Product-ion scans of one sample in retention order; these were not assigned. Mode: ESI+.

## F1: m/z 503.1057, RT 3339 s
mass	rel. int. %
147.0654	36.9
149.0445	100.0
221.0839	27.4
281.0507	94.1
299.0612	59.6
326.9655	33.9
341.0168	20.3
344.9758	41.4
359.0284	12.0
415.0360	25.7

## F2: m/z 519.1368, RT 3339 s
mass	rel. int. %
147.0651	16.3
149.0446	57.1
185.1018	6.7
221.0849	18.7
281.0511	100.0
299.0610	53.3
326.9662	17.2
341.0167	10.6
344.9764	19.6
415.0365	21.2

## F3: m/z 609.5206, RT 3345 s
mass	rel. int. %
269.2360	7.5
277.2684	7.3
279.2631	100.0
285.2262	7.2
287.3490	5.0
305.2961	18.2
311.2110	9.3
355.1691	12.9
517.6311	7.0
591.5826	31.5

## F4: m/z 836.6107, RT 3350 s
mass	rel. int. %
183.9911	100.0
184.9999	10.1
186.0498	2.7
651.6814	10.4

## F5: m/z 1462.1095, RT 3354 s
mass	rel. int. %
307.8978	11.3
691.9663	5.1
718.7334	12.8
730.7385	3.3
732.4429	2.5
744.6322	12.8
760.8557	2.5
770.6475	4.6
884.6888	100.0
885.7677	89.3

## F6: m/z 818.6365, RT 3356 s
mass	rel. int. %
184.0740	65.2
309.3166	3.8
631.6322	3.4
633.7538	22.4
677.5728	9.5
695.6000	2.9
720.5752	4.7
758.6461	6.5
759.6701	23.0
760.6683	100.0

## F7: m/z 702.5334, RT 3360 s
mass	rel. int. %
184.0728	4.4
266.2834	3.2
267.2874	4.9
337.2734	62.0
338.2768	100.0
339.2794	61.0
340.2915	2.8
364.2604	11.7
365.2638	16.8
366.2663	7.3

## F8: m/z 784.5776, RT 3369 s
mass	rel. int. %
183.9859	8.1
599.5738	2.5
600.5544	14.2
601.6218	6.4
723.7892	12.1
724.5925	100.0
725.4922	43.6

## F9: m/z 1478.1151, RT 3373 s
mass	rel. int. %
692.5195	9.3
717.9510	6.8
718.6215	100.0
732.6229	8.1
760.6132	72.9
762.6440	4.5
774.7616	10.2
786.6643	9.2
943.7347	10.0
1419.1035	7.0

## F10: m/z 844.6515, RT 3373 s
mass	rel. int. %
184.0466	4.6
657.8070	2.2
659.7643	13.8
661.6927	2.8
703.6976	8.5
784.6458	8.4
785.6465	40.4
786.7635	100.0
826.8102	3.0

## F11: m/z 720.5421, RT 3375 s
mass	rel. int. %
124.9997	2.3
184.0731	100.0
185.0766	13.8
186.0779	5.0
577.5164	2.3
578.5237	2.7
579.5251	20.1

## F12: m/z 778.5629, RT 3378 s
mass	rel. int. %
387.3599	18.9
388.3912	35.7
389.3918	24.0
390.3624	70.4
391.3523	100.0
392.3444	48.9
637.6638	61.0
719.6658	4.5
759.7455	5.6
760.6947	24.8

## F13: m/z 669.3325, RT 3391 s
mass	rel. int. %
277.3141	10.9
295.2453	100.0
340.0068	38.2
650.2966	2.8
651.7828	33.6
652.3944	91.5

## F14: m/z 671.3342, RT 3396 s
mass	rel. int. %
277.3459	8.5
295.2861	56.2
296.3103	18.6
297.3595	26.4
340.1765	12.1
341.1953	6.0
342.0381	12.1
652.5726	9.9
653.5967	18.2
654.3692	100.0

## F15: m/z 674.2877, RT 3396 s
mass	rel. int. %
124.9950	5.6
149.0353	6.5
177.1568	6.0
219.0314	5.2
266.2838	8.1
311.2577	99.2
364.2599	12.2
432.4236	6.0
444.8767	5.8
674.2885	100.0

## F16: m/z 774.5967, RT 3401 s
mass	rel. int. %
183.9787	100.0
385.2727	2.9
390.2727	10.6
632.5995	4.0
633.6450	2.2
649.5672	10.0
650.5696	12.1
730.5522	22.1
731.5480	13.4
756.6575	2.7

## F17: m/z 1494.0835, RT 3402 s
mass	rel. int. %
732.7916	10.4
733.7134	22.5
734.7101	90.2
735.7555	63.8
748.7568	13.3
760.6943	100.0
761.7201	64.0
774.6769	16.5
775.7385	12.5
944.8550	11.4

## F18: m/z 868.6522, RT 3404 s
mass	rel. int. %
683.5651	60.3
685.5599	10.3
770.7655	3.6
783.9091	3.3
808.5768	6.1
809.6774	33.5
810.6126	100.0
811.3687	3.7
850.8018	9.4
851.6038	3.3

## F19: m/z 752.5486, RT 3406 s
mass	rel. int. %
360.2705	25.2
364.2771	45.6
365.2835	58.1
366.2872	28.5
388.3008	22.6
392.3147	70.0
393.3218	100.0
394.3016	56.4
611.5717	94.5
734.6240	47.3

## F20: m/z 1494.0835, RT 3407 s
mass	rel. int. %
732.7576	31.2
733.7648	40.8
734.6689	85.2
748.7527	13.4
760.6994	100.0
761.7065	35.2
774.7369	23.5
775.9105	7.6
944.8092	8.6
1435.2911	9.8

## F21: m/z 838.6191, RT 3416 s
mass	rel. int. %
183.9720	100.0
184.9497	24.0
185.9493	6.7
261.9866	2.0
653.5676	15.9

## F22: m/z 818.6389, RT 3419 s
mass	rel. int. %
183.9965	39.9
619.7037	6.4
633.6177	81.4
677.5606	100.0
695.7214	3.5
759.5902	82.8
760.6635	22.2
774.6073	3.4
775.5674	20.7
800.8150	3.8

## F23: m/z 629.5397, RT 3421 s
mass	rel. int. %
203.0826	3.1
204.1080	2.8
269.1818	4.0
270.2521	5.0
271.1879	3.2
341.2983	65.4
342.2990	100.0
343.2948	54.6
611.4598	2.9

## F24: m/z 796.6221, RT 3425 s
mass	rel. int. %
184.0131	35.0
184.9951	2.4
613.6086	2.7
653.6879	8.6
654.7187	29.1
655.6715	100.0
737.6064	15.2

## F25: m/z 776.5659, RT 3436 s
mass	rel. int. %
184.0290	58.3
185.0172	14.1
387.3576	30.7
390.3343	100.0
392.3478	11.7
418.3407	6.4
577.6233	5.3
591.6683	15.4
635.7273	5.8
758.6595	17.7

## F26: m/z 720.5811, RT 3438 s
mass	rel. int. %
183.9667	100.0
184.9304	20.6
186.0132	3.9
478.3517	3.2
479.3486	5.5
480.3427	2.2
481.3350	2.1

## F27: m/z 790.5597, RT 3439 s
mass	rel. int. %
184.0325	9.1
185.0443	3.0
186.0213	2.0
404.3546	2.8
605.6637	100.0
649.6400	18.7
731.5597	6.4
747.6113	17.8

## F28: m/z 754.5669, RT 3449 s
mass	rel. int. %
364.3013	84.2
365.3053	100.0
366.3059	48.8
389.3692	24.1
390.3554	53.8
391.3498	43.2
392.3193	7.5
613.6393	29.5
695.5974	21.5
736.6457	33.7

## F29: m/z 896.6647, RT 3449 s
mass	rel. int. %
184.0730	100.0
207.9984	24.7
267.9285	7.1
305.0082	8.3
306.0068	43.4
478.3274	11.4
492.3437	26.9
504.3452	36.8
518.3649	16.6
836.5146	13.0

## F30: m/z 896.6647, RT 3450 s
mass	rel. int. %
306.0767	6.8
492.4662	12.5
504.3911	22.4
626.3422	20.4
640.3922	5.8
711.7987	13.5
713.6656	6.7
836.5234	100.0
837.5574	25.5
878.8171	15.3

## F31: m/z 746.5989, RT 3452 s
mass	rel. int. %
183.9540	100.0
184.9548	21.9
185.9757	6.7
504.3571	2.6
505.3596	5.5
506.3628	2.9
605.5892	2.8
746.5980	4.2

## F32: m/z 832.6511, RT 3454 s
mass	rel. int. %
124.9999	2.1
146.9815	16.9
184.0730	100.0
185.0764	2.3
341.3053	3.6
489.2335	2.2
627.5342	6.5
649.5162	38.4
773.5063	4.5

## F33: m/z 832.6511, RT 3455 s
mass	rel. int. %
184.0541	9.2
355.1503	4.7
633.7043	9.2
647.7572	3.3
649.6673	15.9
670.8351	3.3
691.8057	5.8
773.6380	100.0
774.7701	14.3
814.8054	4.0

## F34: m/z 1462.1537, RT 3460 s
mass	rel. int. %
718.6898	99.7
719.6891	59.6
732.7913	10.9
733.7986	6.9
744.7138	100.0
745.7015	69.2
758.6904	13.3
759.7962	9.4
927.7887	9.2
1404.2316	7.6

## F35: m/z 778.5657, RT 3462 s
mass	rel. int. %
385.3445	18.5
386.3558	31.9
387.3447	17.4
389.3831	27.3
390.3216	73.4
392.3611	76.0
393.3493	100.0
394.3474	41.3
759.7076	13.8
760.6786	34.1

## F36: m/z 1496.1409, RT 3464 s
mass	rel. int. %
720.6755	62.8
721.7487	100.0
722.7665	72.5
723.7345	25.5
736.7057	16.8
774.7281	20.2
775.7726	49.4
776.8127	67.2
777.7567	18.2
1437.6505	13.0

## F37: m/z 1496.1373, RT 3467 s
mass	rel. int. %
720.6771	73.7
721.6843	100.0
722.6220	44.2
735.6807	16.1
774.7243	37.8
775.6611	59.3
776.6755	37.4
788.8253	10.2
789.7874	17.4
958.6829	14.5

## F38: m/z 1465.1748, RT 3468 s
mass	rel. int. %
719.7697	11.0
720.6494	100.0
721.6489	53.2
734.6613	10.8
744.6587	66.0
745.6410	41.9
746.6274	10.1
758.6311	12.2
759.6392	9.8
927.7059	7.2

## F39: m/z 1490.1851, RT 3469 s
mass	rel. int. %
720.7639	10.2
744.6805	100.0
745.6656	81.9
746.6489	82.6
758.6630	15.9
759.6874	12.6
760.7459	9.6
770.6869	9.0
927.6528	7.7
928.7386	7.0

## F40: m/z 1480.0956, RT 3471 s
mass	rel. int. %
720.0146	19.0
720.7105	100.0
734.8349	16.3
746.7579	7.6
760.6680	81.8
761.8057	6.8
774.6523	13.2
943.7347	11.5
1421.3826	5.7
1480.0800	23.8

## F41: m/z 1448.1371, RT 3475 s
mass	rel. int. %
603.5871	5.8
604.6230	16.5
605.6033	10.4
703.6903	3.1
744.7045	27.2
745.6813	44.2
746.6335	100.0
747.2820	3.8
968.3334	2.8
969.2306	3.2

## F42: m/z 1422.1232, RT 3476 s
mass	rel. int. %
578.6855	6.3
579.5618	5.8
703.6705	6.1
704.8267	7.6
718.7006	8.2
719.9862	16.4
720.7332	81.2
721.7488	100.0
745.8738	5.3
1422.1106	5.4

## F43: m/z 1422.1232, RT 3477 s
mass	rel. int. %
577.7554	10.9
578.6799	26.0
579.7307	11.1
704.6115	7.5
718.7533	15.7
719.7079	37.8
720.6805	100.0
942.0172	6.4
942.9141	7.3
1404.0244	11.2

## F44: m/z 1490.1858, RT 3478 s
mass	rel. int. %
721.6591	2.9
744.6565	12.0
745.8369	20.2
746.6594	100.0
747.6168	24.4
748.6260	8.3
759.6257	3.2
760.6483	16.8
929.6962	8.0
1433.1482	4.5

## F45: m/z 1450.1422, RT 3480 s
mass	rel. int. %
364.2676	3.4
607.5850	8.0
718.6879	3.0
743.8518	4.3
744.7456	6.1
745.6428	7.9
746.6241	68.6
747.6511	100.0
748.7570	79.7
969.8552	4.6

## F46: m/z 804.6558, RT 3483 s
mass	rel. int. %
386.4532	5.2
387.3607	2.9
418.3615	10.4
419.3469	17.0
420.3923	10.8
605.6403	100.0
619.6589	8.1
745.6724	4.8
746.7367	21.6
786.7987	5.3

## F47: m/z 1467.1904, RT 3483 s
mass	rel. int. %
720.6467	100.0
721.6637	59.4
734.7289	12.9
735.7140	8.8
746.7012	97.9
747.6841	67.4
760.6873	15.0
761.7190	8.9
903.6824	10.1
929.7526	7.7

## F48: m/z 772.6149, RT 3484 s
mass	rel. int. %
184.0208	100.0
184.9841	13.1
185.9957	2.9
504.3597	3.5
505.4738	3.9
631.6504	7.2
711.5945	2.1
712.6191	10.7
713.7029	2.6

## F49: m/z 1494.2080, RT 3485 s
mass	rel. int. %
746.0389	5.7
746.6610	75.2
747.6512	100.0
748.6377	37.1
760.6595	15.5
761.6822	17.0
762.6444	5.9
929.6156	4.9
930.7177	9.9
1435.2577	5.0

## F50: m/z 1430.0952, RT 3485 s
mass	rel. int. %
339.3259	18.5
364.3029	19.0
390.3062	38.4
462.4076	3.9
561.6289	9.0
587.6497	13.4
702.6106	59.1
710.7971	5.2
728.6362	100.0
950.8888	42.7

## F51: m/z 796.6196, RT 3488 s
mass	rel. int. %
184.0054	100.0
184.9545	8.6
526.5035	2.0
527.4102	3.2
613.5984	5.9
654.7477	5.4
655.6510	43.9
736.6733	6.7
737.6224	31.2

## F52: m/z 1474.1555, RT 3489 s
mass	rel. int. %
487.4349	8.2
629.7156	10.5
710.7323	10.4
726.7391	8.4
746.6201	80.7
770.8641	22.5
772.6372	100.0
834.7767	8.6
909.9651	9.4
994.9298	11.3

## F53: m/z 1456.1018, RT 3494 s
mass	rel. int. %
390.2685	54.1
563.5964	19.3
587.6547	19.0
728.6178	100.0
729.5880	78.8
752.7092	23.3
753.5996	34.0
754.7379	27.0
976.9677	20.7
977.8772	28.6

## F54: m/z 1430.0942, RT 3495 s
mass	rel. int. %
339.2941	32.5
390.2929	60.4
563.6431	67.2
703.6599	50.3
704.6985	73.9
728.6409	100.0
729.6708	95.6
730.6583	48.5
951.9266	38.5
952.8977	52.0

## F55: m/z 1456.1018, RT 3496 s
mass	rel. int. %
390.2169	35.7
392.2908	39.8
563.5581	37.1
703.6239	31.6
704.5748	38.4
728.5422	100.0
752.5666	93.4
753.6826	70.5
754.6343	34.9
977.0017	34.6

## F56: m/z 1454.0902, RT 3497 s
mass	rel. int. %
339.3062	4.1
361.2914	7.3
364.3029	10.0
392.3238	30.7
561.6097	5.7
611.6350	9.0
702.5991	32.3
752.6182	100.0
952.8970	14.3
974.8538	14.3

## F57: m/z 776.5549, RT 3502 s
mass	rel. int. %
184.0367	29.6
385.3402	30.7
392.3836	90.1
634.6758	16.4
635.6658	9.2
652.6678	10.0
731.9219	11.1
732.6607	100.0
733.6217	56.8
758.6743	16.4

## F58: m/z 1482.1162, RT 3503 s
mass	rel. int. %
720.6892	61.8
721.7268	41.4
734.7404	47.3
735.5558	64.7
746.7746	75.1
747.8423	84.1
748.7313	100.0
760.7614	42.6
761.6198	50.9
762.6164	49.3

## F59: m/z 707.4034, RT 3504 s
mass	rel. int. %
184.0137	16.7
322.0007	35.7
333.3194	26.2
351.3616	100.0
565.6524	7.2
566.6240	15.2
583.5792	10.4
587.6991	6.3
609.6502	7.2
690.3247	68.9

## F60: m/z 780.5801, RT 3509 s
mass	rel. int. %
387.2977	22.9
388.2984	39.0
389.2962	23.7
392.3201	71.0
393.3043	100.0
394.3046	47.1
600.6163	44.8
618.6320	18.8
761.6699	18.0
762.6567	40.6

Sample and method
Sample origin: Homo sapiens
MS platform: LTQ Orbitrap Velos
Preparation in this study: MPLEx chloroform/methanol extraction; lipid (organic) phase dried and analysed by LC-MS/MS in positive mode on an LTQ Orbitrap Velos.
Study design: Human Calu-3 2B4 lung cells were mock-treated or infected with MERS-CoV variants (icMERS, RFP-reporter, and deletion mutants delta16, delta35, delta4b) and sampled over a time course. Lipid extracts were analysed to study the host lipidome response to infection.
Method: lipidomics, positive mode
Time: 0 hours
Treatment: MERS-CoV delta35 mutant infection
Material: Calu-3 2B4 cells
Study: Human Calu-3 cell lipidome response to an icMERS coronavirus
